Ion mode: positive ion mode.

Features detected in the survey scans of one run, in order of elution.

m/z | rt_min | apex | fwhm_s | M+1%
700.623 | 16.85 | 1.8e1 | 5 | -
359.223 | 16.85 | 1.5e1 | 4 | -
677.641 | 16.85 | 1.4e1 | 5 | -
564.513 | 16.86 | 5.4e1 | 21 | -
552.515 | 16.86 | 5.4e1 | 13 | -
427.266 | 16.86 | 4.4e1 | 14 | -
273.162 | 16.86 | 4.4e1 | 10 | -
526.508 | 16.86 | 3.3e1 | 6 | -
362.908 | 16.86 | 1.7e1 | 8 | -
564.504 | 16.87 | 5.4e1 | 7 | -
596.561 | 16.87 | 4.6e1 | 7 | -
576.516 | 16.87 | 3.7e1 | 5 | -
496.449 | 16.87 | 2.2e1 | 6 | -
635.586 | 16.87 | 2.1e1 | 5 | -
663.606 | 16.87 | 1.8e1 | 9 | -
524.476 | 16.88 | 4.9e1 | 6 | -
182.192 | 16.88 | 3.1e1 | 12 | -
633.569 | 16.88 | 2.2e1 | 6 | -
103.966 | 16.88 | 1.6e1 | 3 | -
566.523 | 16.89 | 5.4e1 | 12 | -
608.574 | 16.89 | 5.3e1 | 4 | -
548.481 | 16.89 | 3.2e1 | 6 | -
534.466 | 16.89 | 3.0e1 | 9 | -
102.134 | 16.89 | 2.7e1 | 10 | -
600.506 | 16.89 | 2.5e1 | 5 | -
703.494 | 16.89 | 2.2e1 | 4 | -
604.537 | 16.90 | 5.3e1 | 6 | -
563.502 | 16.90 | 2.3e1 | 6 | -
419.303 | 16.90 | 2.1e1 | 7 | -
645.569 | 16.90 | 1.9e1 | 8 | -
692.644 | 16.90 | 1.8e1 | 5 | -
677.435 | 16.90 | 1.6e1 | 3 | -
158.966 | 16.90 | 3.9e1 | 4 | -
536.490 | 16.90 | 3.5e1 | 3 | -
647.589 | 16.90 | 2.0e1 | 4 | -
579.533 | 16.91 | 3.0e1 | 4 | -
612.582 | 16.91 | 2.1e1 | 5 | -
304.964 | 16.91 | 2.1e1 | 6 | -
661.593 | 16.91 | 1.7e1 | 4 | -
464.378 | 16.91 | 1.5e1 | 4 | -
618.562 | 16.92 | 5.5e1 | 6 | -
226.947 | 16.92 | 5.4e1 | 9 | -
265.958 | 16.92 | 4.6e1 | 8 | -
632.574 | 16.92 | 4.6e1 | 19 | -
636.593 | 16.92 | 4.1e1 | 14 | -
273.157 | 16.92 | 3.9e1 | 9 | -
129.991 | 16.92 | 3.7e1 | 16 | -
546.474 | 16.92 | 2.3e1 | 3 | -
399.285 | 16.92 | 2.3e1 | 5 | -
638.608 | 16.93 | 3.0e1 | 7 | -
588.508 | 16.93 | 2.7e1 | 5 | -
129.994 | 16.93 | 2.6e1 | 4 | -
586.491 | 16.93 | 1.7e1 | 4 | -
562.498 | 16.94 | 3.8e1 | 11 | -
512.482 | 16.94 | 3.4e1 | 6 | -
548.490 | 16.94 | 3.2e1 | 3 | -
577.504 | 16.94 | 2.8e1 | 2 | -
494.447 | 16.94 | 2.6e1 | 5 | -
646.581 | 16.95 | 3.8e1 | 8 | -
630.549 | 16.95 | 3.4e1 | 8 | -
359.221 | 16.95 | 1.8e1 | 4 | -
765.437 | 16.95 | 1.6e1 | 8 | -
580.547 | 16.96 | 6.2e1 | 7 | -
469.902 | 16.96 | 2.0e1 | 6 | -
952.517 | 16.96 | 4.9e1 | 4 | -
442.282 | 16.96 | 2.0e1 | 4 | -
572.473 | 16.96 | 1.7e1 | 5 | -
593.367 | 16.97 | 4.0e1 | 3 | -
674.600 | 16.97 | 2.8e1 | 6 | -
595.562 | 16.97 | 2.2e1 | 4 | -
556.545 | 16.97 | 2.0e1 | 3 | -
702.637 | 16.97 | 1.7e1 | 5 | -
175.147 | 16.98 | 4.6e1 | 4 | -
146.985 | 16.99 | 3.6e1 | 5 | -
487.337 | 16.99 | 2.4e1 | 4 | -
613.445 | 17.00 | 7.3e1 | 3 | -
392.294 | 17.00 | 6.4e1 | 4 | -
376.299 | 17.00 | 5.9e1 | 3 | -
240.226 | 17.00 | 5.2e1 | 4 | -
211.167 | 17.00 | 3.7e1 | 3 | -
390.282 | 17.00 | 3.5e1 | 4 | -
198.185 | 17.00 | 3.3e1 | 4 | -
976.484 | 17.00 | 3.2e1 | 4 | -
975.486 | 17.00 | 2.6e1 | 3 | -
173.136 | 17.00 | 2.5e1 | 5 | -
581.545 | 17.00 | 2.0e1 | 6 | -
336.315 | 17.00 | 1.9e1 | 3 | -
341.012 | 17.01 | 6.9e1 | 4 | -
1274.813 | 17.01 | 3.8e1 | 4 | -
229.192 | 17.01 | 3.6e1 | 3 | -
821.505 | 17.01 | 2.9e1 | 5 | -
251.177 | 17.01 | 7.4e1 | 5 | -
649.611 | 17.01 | 7.0e1 | 4 | -
638.615 | 17.02 | 3.1e1 | 7 | -
915.392 | 17.02 | 2.8e1 | 8 | -
558.478 | 17.02 | 1.8e1 | 3 | -
1095.454 | 17.02 | 1.7e1 | 3 | -
1027.481 | 17.03 | 6.1e1 | 6 | 68
554.530 | 17.03 | 5.2e1 | 4 | -
660.601 | 17.03 | 5.2e1 | 3 | -
487.344 | 17.03 | 3.1e1 | 5 | -
579.530 | 17.03 | 2.9e1 | 3 | -
1066.506 | 17.03 | 2.8e1 | 7 | -
605.547 | 17.03 | 2.6e1 | 6 | -
539.493 | 17.03 | 2.6e1 | 5 | -
391.264 | 17.03 | 2.3e1 | 3 | -
895.412 | 17.03 | 2.0e1 | 3 | -
687.609 | 17.03 | 1.8e1 | 3 | -
574.498 | 17.04 | 4.2e1 | 9 | -
648.591 | 17.04 | 4.1e1 | 4 | -
1066.474 | 17.04 | 3.8e1 | 9 | -
935.460 | 17.04 | 3.2e1 | 4 | -
672.599 | 17.04 | 2.7e1 | 5 | -
512.492 | 17.04 | 2.7e1 | 8 | -
393.276 | 17.04 | 2.0e1 | 4 | -
620.569 | 17.05 | 7.4e1 | 8 | -
580.535 | 17.05 | 7.1e1 | 4 | -
1027.471 | 17.05 | 7.0e1 | 7 | 59
413.249 | 17.05 | 6.3e1 | 8 | -
894.432 | 17.05 | 4.1e1 | 10 | -
524.472 | 17.05 | 3.8e1 | 5 | -
642.553 | 17.05 | 3.2e1 | 3 | -
928.484 | 17.05 | 3.0e1 | 6 | 81
589.509 | 17.05 | 2.0e1 | 4 | -
893.411 | 17.06 | 9.2e1 | 6 | -
853.394 | 17.06 | 6.8e1 | 11 | -
618.547 | 17.06 | 6.1e1 | 5 | -
582.557 | 17.06 | 5.9e1 | 6 | -
602.525 | 17.06 | 4.9e1 | 8 | -
630.559 | 17.06 | 4.4e1 | 5 | -
593.551 | 17.06 | 3.8e1 | 4 | -
567.531 | 17.06 | 2.9e1 | 6 | -
611.578 | 17.06 | 2.7e1 | 8 | -
600.516 | 17.06 | 2.2e1 | 6 | -
541.516 | 17.06 | 1.7e1 | 2 | -
976.474 | 17.06 | 1.4e1 | 4 | -
897.405 | 17.06 | 1.4e1 | 4 | -
594.556 | 17.07 | 9.1e1 | 24 | 41
622.587 | 17.07 | 5.6e1 | 8 | -
636.603 | 17.07 | 5.4e1 | 3 | -
536.479 | 17.07 | 5.1e1 | 7 | -
633.565 | 17.07 | 3.8e1 | 6 | -
635.589 | 17.07 | 3.7e1 | 6 | -
526.487 | 17.07 | 3.5e1 | 4 | -
146.981 | 17.07 | 3.0e1 | 5 | -
779.449 | 17.07 | 2.3e1 | 5 | -
670.577 | 17.07 | 2.0e1 | 6 | -
975.503 | 17.07 | 1.7e1 | 3 | -
682.584 | 17.07 | 1.6e1 | 6 | -
590.523 | 17.07 | 5.5e1 | 13 | -
536.492 | 17.07 | 3.7e1 | 4 | -
510.471 | 17.07 | 3.5e1 | 2 | -
399.290 | 17.07 | 2.9e1 | 4 | -
487.337 | 17.07 | 2.9e1 | 3 | -
586.491 | 17.07 | 2.6e1 | 5 | -
498.471 | 17.07 | 2.3e1 | 4 | -
535.466 | 17.07 | 2.0e1 | 8 | -
533.452 | 17.07 | 1.9e1 | 6 | -
564.513 | 17.08 | 7.0e1 | 7 | -
420.300 | 17.08 | 6.9e1 | 9 | -
616.537 | 17.08 | 4.5e1 | 7 | -
688.619 | 17.08 | 2.6e1 | 8 | -
401.924 | 17.08 | 1.8e1 | 5 | -
606.554 | 17.09 | 7.8e1 | 13 | -
538.499 | 17.09 | 5.1e1 | 7 | -
646.579 | 17.09 | 4.9e1 | 6 | 37
215.122 | 17.09 | 3.3e1 | 9 | -
525.479 | 17.09 | 2.2e1 | 5 | -
275.159 | 17.09 | 1.5e1 | 4 | -
662.608 | 17.10 | 4.8e1 | 6 | -
708.458 | 17.10 | 4.2e1 | 6 | -
454.408 | 17.10 | 1.6e1 | 3 | -
580.541 | 17.11 | 8.3e1 | 10 | -
265.954 | 17.11 | 5.7e1 | 5 | -
764.477 | 17.11 | 4.7e1 | 6 | -
763.455 | 17.11 | 4.4e1 | 4 | -
583.565 | 17.11 | 2.8e1 | 3 | -
592.542 | 17.12 | 8.0e1 | 29 | -
750.465 | 17.12 | 5.6e1 | 6 | 67
650.609 | 17.12 | 5.0e1 | 23 | -
534.473 | 17.12 | 3.6e1 | 4 | -
654.585 | 17.12 | 2.3e1 | 5 | -
765.457 | 17.12 | 2.3e1 | 6 | -
694.459 | 17.12 | 2.0e1 | 5 | -
102.097 | 17.12 | 1.4e1 | 8 | -
595.558 | 17.12 | 3.4e1 | 2 | -
709.475 | 17.12 | 3.2e1 | 6 | -
504.424 | 17.12 | 2.4e1 | 7 | -
625.606 | 17.12 | 2.3e1 | 4 | -
514.500 | 17.12 | 1.6e1 | 5 | -
566.529 | 17.13 | 7.4e1 | 7 | -
636.603 | 17.13 | 5.8e1 | 6 | -
646.595 | 17.13 | 4.7e1 | 3 | -
568.539 | 17.13 | 4.7e1 | 15 | -
663.418 | 17.13 | 4.3e1 | 8 | -
633.576 | 17.13 | 3.4e1 | 8 | -
569.554 | 17.13 | 2.7e1 | 10 | -
618.555 | 17.14 | 6.6e1 | 23 | -
685.165 | 17.14 | 5.1e1 | 3 | -
562.494 | 17.14 | 4.7e1 | 4 | -
638.607 | 17.14 | 4.3e1 | 11 | -
565.522 | 17.14 | 3.3e1 | 2 | -
480.427 | 17.14 | 3.1e1 | 5 | -
628.535 | 17.14 | 3.0e1 | 5 | -
666.654 | 17.14 | 2.9e1 | 3 | -
586.483 | 17.14 | 2.7e1 | 4 | -
506.432 | 17.14 | 2.5e1 | 4 | -
678.641 | 17.14 | 2.5e1 | 6 | -
103.963 | 17.14 | 2.2e1 | 16 | -
714.635 | 17.14 | 1.8e1 | 4 | -
442.278 | 17.15 | 8.7e1 | 15 | -
566.523 | 17.15 | 7.2e1 | 8 | -
158.966 | 17.15 | 5.4e1 | 12 | -
273.161 | 17.15 | 5.0e1 | 11 | -
492.432 | 17.15 | 1.9e1 | 5 | -
604.536 | 17.16 | 6.7e1 | 12 | -
548.481 | 17.16 | 4.6e1 | 11 | -
510.466 | 17.16 | 4.2e1 | 4 | -
512.490 | 17.16 | 3.3e1 | 6 | -
567.537 | 17.16 | 3.2e1 | 4 | -
677.639 | 17.16 | 2.5e1 | 6 | -
301.144 | 17.16 | 1.5e1 | 6 | -
331.195 | 17.16 | 1.4e1 | 5 | -
689.116 | 17.17 | 3.9e1 | 9 | -
644.569 | 17.17 | 3.8e1 | 14 | -
129.993 | 17.17 | 3.7e1 | 13 | -
670.583 | 17.17 | 3.5e1 | 3 | -
715.160 | 17.17 | 1.8e1 | 5 | -
608.577 | 17.17 | 7.4e1 | 7 | -
550.498 | 17.17 | 6.7e1 | 27 | -
564.514 | 17.17 | 6.6e1 | 14 | -
487.329 | 17.17 | 3.7e1 | 6 | -
102.135 | 17.17 | 3.1e1 | 8 | -
686.604 | 17.17 | 3.0e1 | 4 | -
702.641 | 17.17 | 2.0e1 | 4 | -
659.593 | 17.17 | 1.6e1 | 4 | -
685.158 | 17.18 | 8.0e1 | 6 | -
538.501 | 17.18 | 6.0e1 | 9 | -
616.532 | 17.18 | 5.0e1 | 4 | -
540.515 | 17.18 | 4.5e1 | 14 | -
588.514 | 17.18 | 4.4e1 | 10 | -
581.548 | 17.18 | 4.1e1 | 4 | -
690.616 | 17.18 | 3.3e1 | 6 | 66
608.566 | 17.19 | 8.2e1 | 6 | -
662.619 | 17.19 | 4.6e1 | 6 | -
699.171 | 17.19 | 4.4e1 | 7 | 71
676.642 | 17.19 | 3.2e1 | 4 | -
572.472 | 17.19 | 2.6e1 | 9 | -
466.395 | 17.19 | 2.1e1 | 4 | -
470.446 | 17.19 | 2.0e1 | 5 | -
401.929 | 17.19 | 2.0e1 | 5 | -
750.466 | 17.19 | 1.9e1 | 4 | -
629.533 | 17.19 | 1.7e1 | 6 | -
438.372 | 17.19 | 1.4e1 | 5 | -
698.168 | 17.20 | 5.4e1 | 7 | -
430.898 | 17.20 | 4.3e1 | 5 | -
555.537 | 17.20 | 2.0e1 | 5 | -
566.848 | 17.20 | 1.9e1 | 5 | -
578.525 | 17.21 | 6.8e1 | 30 | 59
531.358 | 17.21 | 4.1e1 | 7 | -
661.612 | 17.21 | 3.2e1 | 5 | -
589.509 | 17.21 | 2.7e1 | 3 | -
600.507 | 17.21 | 2.7e1 | 4 | -
304.968 | 17.21 | 2.4e1 | 4 | -
197.974 | 17.21 | 2.2e1 | 11 | -
226.949 | 17.22 | 8.6e1 | 13 | -
620.567 | 17.22 | 8.2e1 | 21 | -
144.986 | 17.22 | 7.2e1 | 26 | -
686.155 | 17.22 | 7.1e1 | 9 | -
536.486 | 17.22 | 5.5e1 | 10 | -
607.570 | 17.22 | 3.8e1 | 7 | -
652.615 | 17.22 | 3.8e1 | 5 | -
229.140 | 17.22 | 3.6e1 | 4 | -
102.131 | 17.22 | 3.3e1 | 4 | -
539.497 | 17.22 | 3.0e1 | 4 | -
651.608 | 17.22 | 2.7e1 | 9 | -
570.555 | 17.22 | 2.2e1 | 4 | -
734.725 | 17.22 | 2.0e1 | 5 | -
1004.173 | 17.22 | 1.7e1 | 3 | -
704.655 | 17.22 | 1.6e1 | 5 | -
604.546 | 17.23 | 6.8e1 | 5 | -
648.602 | 17.23 | 5.8e1 | 15 | -
602.527 | 17.23 | 4.8e1 | 11 | -
531.369 | 17.23 | 4.5e1 | 6 | -
658.569 | 17.23 | 3.5e1 | 5 | -
583.574 | 17.23 | 2.9e1 | 5 | -
518.428 | 17.23 | 2.1e1 | 4 | -
452.383 | 17.23 | 1.6e1 | 4 | -
443.305 | 17.23 | 6.5e1 | 11 | -
634.586 | 17.23 | 6.4e1 | 4 | -
562.502 | 17.23 | 4.5e1 | 11 | -
565.507 | 17.23 | 3.1e1 | 7 | -
670.567 | 17.23 | 2.9e1 | 5 | -
521.451 | 17.23 | 2.6e1 | 4 | -
700.154 | 17.23 | 2.4e1 | 2 | -
853.412 | 17.23 | 2.2e1 | 4 | -
714.623 | 17.23 | 2.1e1 | 6 | -
504.417 | 17.23 | 1.7e1 | 7 | -
500.486 | 17.23 | 1.4e1 | 4 | -
596.565 | 17.24 | 6.9e1 | 17 | -
588.506 | 17.24 | 4.8e1 | 10 | -
664.627 | 17.24 | 3.4e1 | 9 | -
614.505 | 17.24 | 3.4e1 | 6 | -
672.595 | 17.24 | 3.3e1 | 13 | -
687.153 | 17.24 | 2.0e1 | 3 | -
580.545 | 17.25 | 7.2e1 | 5 | -
632.562 | 17.25 | 6.7e1 | 16 | -
552.510 | 17.25 | 6.3e1 | 18 | -
636.593 | 17.25 | 6.0e1 | 10 | 59
582.562 | 17.25 | 5.9e1 | 7 | -
662.608 | 17.25 | 4.1e1 | 5 | -
605.557 | 17.25 | 3.8e1 | 3 | -
182.189 | 17.25 | 3.6e1 | 8 | -
496.447 | 17.25 | 3.2e1 | 6 | -
498.466 | 17.25 | 2.4e1 | 5 | -
331.195 | 17.25 | 1.4e1 | 4 | -
592.534 | 17.26 | 8.3e1 | 5 | 51
822.482 | 17.26 | 7.1e1 | 5 | -
487.337 | 17.26 | 5.6e1 | 9 | -
510.476 | 17.26 | 3.8e1 | 5 | -
401.920 | 17.26 | 2.5e1 | 5 | -
518.437 | 17.26 | 1.9e1 | 6 | -
226.946 | 17.27 | 8.5e1 | 5 | -
590.527 | 17.27 | 5.8e1 | 4 | -
158.968 | 17.27 | 5.5e1 | 12 | -
273.162 | 17.27 | 4.5e1 | 6 | -
628.549 | 17.27 | 3.2e1 | 2 | -
575.373 | 17.27 | 2.6e1 | 5 | -
413.254 | 17.28 | 4.7e1 | 7 | -
633.574 | 17.28 | 3.1e1 | 5 | -
678.627 | 17.28 | 2.8e1 | 5 | -
718.647 | 17.28 | 2.3e1 | 2 | -
537.877 | 17.28 | 1.9e1 | 4 | -
359.224 | 17.28 | 1.5e1 | 10 | -
585.483 | 17.28 | 1.5e1 | 5 | -
257.128 | 17.28 | 1.4e1 | 7 | -
399.291 | 17.28 | 4.3e1 | 4 | -
522.466 | 17.28 | 4.2e1 | 7 | -
548.477 | 17.28 | 4.1e1 | 6 | -
642.541 | 17.28 | 2.9e1 | 6 | -
605.854 | 17.28 | 1.9e1 | 3 | -
934.461 | 17.28 | 1.8e1 | 6 | -
1003.166 | 17.28 | 1.6e1 | 3 | -
273.158 | 17.29 | 5.8e1 | 12 | -
688.613 | 17.29 | 2.9e1 | 4 | -
605.535 | 17.29 | 2.8e1 | 3 | -
611.589 | 17.29 | 2.8e1 | 10 | -
954.548 | 17.29 | 2.1e1 | 5 | -
677.630 | 17.29 | 2.0e1 | 4 | -
547.473 | 17.29 | 1.4e1 | 5 | -
552.514 | 17.30 | 6.9e1 | 11 | -
664.629 | 17.30 | 3.5e1 | 6 | -
666.636 | 17.30 | 2.5e1 | 6 | -
686.474 | 17.30 | 2.3e1 | 10 | -
326.861 | 17.30 | 1.6e1 | 5 | -
608.575 | 17.31 | 8.2e1 | 9 | -
592.544 | 17.31 | 7.8e1 | 18 | -
538.488 | 17.31 | 6.0e1 | 5 | -
550.498 | 17.31 | 5.7e1 | 3 | -
619.393 | 17.31 | 2.3e1 | 5 | -
525.497 | 17.31 | 2.0e1 | 4 | -
186.153 | 17.31 | 1.8e1 | 5 | -
637.359 | 17.31 | 1.4e1 | 5 | -
526.499 | 17.32 | 4.7e1 | 4 | -
129.994 | 17.32 | 3.5e1 | 4 | -
647.588 | 17.32 | 3.1e1 | 7 | -
480.428 | 17.32 | 1.9e1 | 2 | -
146.980 | 17.33 | 3.2e1 | 2 | -
670.583 | 17.33 | 2.9e1 | 7 | -
603.520 | 17.33 | 2.5e1 | 4 | -
665.452 | 17.33 | 1.6e1 | 6 | -
580.541 | 17.34 | 7.8e1 | 27 | -
610.584 | 17.34 | 5.6e1 | 10 | -
443.305 | 17.34 | 4.6e1 | 6 | -
674.618 | 17.34 | 4.6e1 | 4 | -
549.464 | 17.34 | 3.9e1 | 6 | -
455.291 | 17.34 | 3.2e1 | 4 | -
568.545 | 17.34 | 5.1e1 | 9 | 54
644.569 | 17.34 | 4.5e1 | 5 | -
229.136 | 17.34 | 4.2e1 | 7 | -
442.274 | 17.34 | 2.8e1 | 8 | -
659.577 | 17.34 | 1.9e1 | 4 | -
624.598 | 17.35 | 4.9e1 | 6 | -
522.474 | 17.35 | 3.7e1 | 6 | -
553.514 | 17.35 | 3.1e1 | 12 | -
537.472 | 17.35 | 2.7e1 | 3 | -
498.473 | 17.35 | 2.3e1 | 4 | -
486.241 | 17.35 | 2.2e1 | 4 | -
694.664 | 17.35 | 1.8e1 | 4 | -
660.598 | 17.36 | 5.6e1 | 6 | -
676.629 | 17.36 | 3.5e1 | 9 | -
678.635 | 17.36 | 2.6e1 | 12 | -
430.897 | 17.37 | 5.2e1 | 4 | -
595.567 | 17.37 | 4.4e1 | 12 | -
413.246 | 17.37 | 3.9e1 | 13 | -
546.470 | 17.37 | 3.9e1 | 4 | -
565.516 | 17.37 | 3.5e1 | 14 | -
494.429 | 17.37 | 2.9e1 | 4 | -
304.970 | 17.37 | 2.7e1 | 6 | -
339.332 | 17.37 | 2.4e1 | 4 | -
